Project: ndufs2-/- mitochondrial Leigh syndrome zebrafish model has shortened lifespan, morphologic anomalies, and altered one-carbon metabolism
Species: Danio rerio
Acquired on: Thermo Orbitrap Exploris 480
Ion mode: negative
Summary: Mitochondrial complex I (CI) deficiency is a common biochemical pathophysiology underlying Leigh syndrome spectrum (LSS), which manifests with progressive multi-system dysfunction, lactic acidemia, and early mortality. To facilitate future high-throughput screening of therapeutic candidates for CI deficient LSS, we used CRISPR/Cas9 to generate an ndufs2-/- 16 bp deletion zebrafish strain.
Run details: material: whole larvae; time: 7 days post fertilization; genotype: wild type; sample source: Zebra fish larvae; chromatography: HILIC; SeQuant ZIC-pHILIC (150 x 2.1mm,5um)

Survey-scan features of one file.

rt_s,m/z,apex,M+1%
617,353.005,1.2e6,5
617,168.982,7.8e5,-
617,140.967,6.1e5,-
617,210.992,3.0e5,-
617,207.015,2.6e5,-
617,139.974,2.6e5,-
617,218.945,1.9e5,-
617,140.975,1.8e5,-
617,238.892,1.6e5,-
617,724.021,1.5e5,-
617,175.937,1.4e5,-
617,175.999,1.4e5,-
617,139.970,1.2e5,-
617,204.999,1.2e5,-
617,466.182,1.2e5,-
618,134.048,3.6e5,-
618,216.919,2.9e5,-
618,200.946,2.8e5,-
618,253.014,2.4e5,-
618,182.977,1.4e5,-
620,165.020,1.7e6,-
620,387.036,1.3e6,10
620,283.023,1.2e6,9
620,252.915,6.5e5,-
620,271.058,4.3e5,-
620,380.990,3.8e5,-
620,389.051,3.5e5,-
620,288.988,3.2e5,-
620,255.236,2.6e5,-
620,292.050,2.2e5,-
620,270.926,2.2e5,-
620,359.041,1.5e5,-
621,402.996,1.3e6,-
621,289.068,9.1e5,11
621,173.009,3.9e5,-
621,602.899,3.7e5,-
621,618.886,1.6e5,-
621,219.051,1.3e5,-
622,542.900,1.9e5,-
622,206.997,1.2e5,-
622,225.187,1.1e5,-
624,442.018,3.1e5,-
624,450.949,2.1e5,-
624,505.947,2.1e5,-
624,640.867,1.9e5,-
624,311.081,1.1e5,-
625,281.071,1.5e6,10
625,371.975,6.3e5,-
625,602.910,4.5e5,-
625,184.011,3.6e5,-
625,143.035,3.4e5,-
625,214.969,3.2e5,-
625,526.926,3.0e5,-
625,282.475,2.6e5,43
625,275.018,2.1e5,-
627,96.970,2.2e6,-
627,281.973,2.2e6,5
627,201.026,1.7e6,13
627,273.465,1.4e6,-
627,359.003,9.8e5,-
627,504.932,8.8e5,17
627,293.998,8.6e5,-
627,252.961,4.7e5,-
627,240.978,3.2e5,-
627,252.462,3.0e5,53
627,282.972,3.0e5,-
627,624.892,2.8e5,-
627,273.011,2.7e5,-
627,526.914,2.5e5,-
627,580.930,2.5e5,-
627,527.971,2.3e5,-
627,483.959,2.2e5,-
627,295.994,1.8e5,-
627,252.464,1.8e5,-
627,169.000,1.8e5,-
627,273.966,1.7e5,-
627,217.017,1.7e5,-
627,482.974,1.6e5,-
627,269.951,1.6e5,-
627,522.942,1.6e5,-
627,392.904,1.5e5,-
627,99.045,1.2e5,-
627,696.959,1.2e5,-
628,504.944,1.8e6,10
628,155.002,1.3e6,-
628,187.025,1.0e6,-
628,493.947,8.7e5,32
628,217.004,7.3e5,-
628,520.918,7.3e5,12
628,87.009,7.2e5,-
628,266.901,6.3e5,-
628,586.935,6.0e5,-
628,334.958,5.5e5,-
628,176.927,3.3e5,-
628,226.942,2.7e5,-
628,542.929,2.3e5,-
628,504.938,2.3e5,44
628,505.461,2.1e5,-
628,282.473,1.8e5,59
628,602.921,1.7e5,-
628,505.433,1.6e5,91
628,374.968,1.4e5,-
628,184.955,1.4e5,-
628,624.881,1.2e5,-
630,112.052,1.3e6,-
630,194.906,5.6e5,-
630,274.464,2.2e5,-
630,148.965,1.9e5,-
630,122.025,1.8e5,-
630,228.052,1.5e5,-
630,98.967,1.2e5,-
631,244.953,7.9e5,-
631,283.014,2.6e5,-
631,526.926,2.5e5,-
631,542.900,2.2e5,-
631,355.057,1.8e5,-
631,158.083,1.1e5,-
632,168.982,6.4e5,-
632,246.063,4.1e5,-
632,134.048,2.7e5,-
632,211.004,2.1e5,-
632,322.931,1.8e5,-
634,155.002,1.3e6,-
634,372.041,3.2e5,-
634,198.992,2.5e5,-
634,493.455,2.1e5,37
634,269.459,1.2e5,-
635,371.539,1.6e6,-
635,304.062,6.5e5,11
635,191.023,4.9e5,-
635,282.480,4.7e5,-
635,281.983,2.1e5,50
635,503.948,1.7e5,-
635,385.017,1.2e5,-
637,563.969,1.8e6,18
637,363.035,9.2e5,15
637,503.960,8.7e5,-
637,402.012,8.0e5,14
637,251.470,4.7e5,-
637,337.036,2.0e5,-
637,238.003,1.4e5,-
637,217.072,1.2e5,-
638,744.086,1.9e6,21
638,291.084,7.7e5,12
638,535.086,4.2e5,36
638,272.973,4.2e5,-
638,247.047,3.0e5,-
638,281.981,2.5e5,41
638,601.925,2.4e5,-
638,492.963,1.6e5,-
638,782.042,1.2e5,-
640,154.966,1.2e6,-
640,519.934,3.9e5,-
640,585.951,3.1e5,-
640,372.041,2.8e5,-
640,261.073,2.8e5,-
640,766.068,2.7e5,28
640,525.942,2.0e5,-
640,541.916,1.8e5,-
640,122.025,1.5e5,-
641,189.041,1.7e6,-
641,623.919,1.2e5,-
641,623.907,1.2e5,-
643,386.034,1.1e6,11
643,85.030,4.0e5,-
643,404.132,1.4e5,-
644,219.052,1.1e6,11
644,129.020,1.1e6,-
645,205.036,1.6e6,-
645,253.218,6.2e5,-
645,249.062,3.3e5,-
645,178.973,2.9e5,-
645,380.544,1.7e5,-
645,194.947,1.2e5,-
645,292.014,1.2e5,-
647,262.057,7.5e5,10
647,174.041,5.7e5,-
647,171.030,4.3e5,-
647,244.047,3.1e5,-
648,122.025,1.8e5,-
650,267.019,4.0e5,-
650,232.925,2.5e5,-
650,208.065,1.3e5,-
650,235.046,1.2e5,-
651,272.884,2.1e6,-
651,157.015,1.3e6,8
651,208.935,5.8e5,-
651,134.048,2.6e5,-
651,210.932,2.3e5,-
651,286.913,1.4e5,-
653,338.989,1.6e6,9
653,217.036,1.0e6,10
653,360.971,2.6e5,-
653,251.020,1.4e5,-
653,277.025,1.2e5,-
654,157.015,1.5e6,8
654,122.025,1.3e5,-
654,116.983,1.2e5,-
654,173.046,1.1e5,-
655,238.871,4.6e5,-
